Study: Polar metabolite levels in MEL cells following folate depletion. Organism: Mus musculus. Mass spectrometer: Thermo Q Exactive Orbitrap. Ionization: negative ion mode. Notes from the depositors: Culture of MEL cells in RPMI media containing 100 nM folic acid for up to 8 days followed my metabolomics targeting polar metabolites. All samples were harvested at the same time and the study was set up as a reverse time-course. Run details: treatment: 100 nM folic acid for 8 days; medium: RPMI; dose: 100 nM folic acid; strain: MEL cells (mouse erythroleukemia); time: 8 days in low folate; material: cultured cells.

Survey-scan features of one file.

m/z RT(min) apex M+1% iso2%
638.034 12.37 4.7e4 - -
90.028 12.37 3.9e4 - -
336.328 12.37 3.7e4 - -
157.051 12.37 3.5e4 - -
369.001 12.41 4.8e5 10 -
166.023 12.41 6.4e4 - -
504.449 12.41 4.6e4 - -
462.068 12.41 3.3e4 - -
133.087 12.41 3.0e4 - -
179.057 12.41 2.6e4 - -
252.469 12.45 2.3e5 - -
260.475 12.45 1.6e5 - -
450.950 12.45 1.5e5 28 -
537.936 12.45 1.5e5 - -
365.038 12.45 1.2e5 - -
190.933 12.45 1.1e5 - -
183.996 12.45 9.2e4 - -
521.958 12.45 6.0e4 - -
240.486 12.45 5.6e4 - -
500.952 12.45 5.2e4 - -
541.906 12.45 4.8e4 - -
525.928 12.45 4.6e4 - -
449.953 12.45 3.9e4 - -
501.444 12.45 2.8e4 - -
519.925 12.47 1.1e5 - -
191.013 12.49 2.5e5 - -
503.962 12.49 2.2e5 5 -
301.532 12.49 1.2e5 - -
492.963 12.49 7.7e4 - -
525.943 12.49 6.4e4 - -
127.040 12.49 3.6e4 - -
266.947 12.49 3.4e4 - -
512.433 12.49 3.0e4 - -
221.155 12.49 2.6e4 - -
505.949 12.53 8.9e4 22 -
264.976 12.53 5.5e4 - -
399.012 12.53 3.0e4 - -
145.062 12.53 2.9e4 - -
585.953 12.53 2.8e4 - -
170.083 12.53 2.8e4 - -
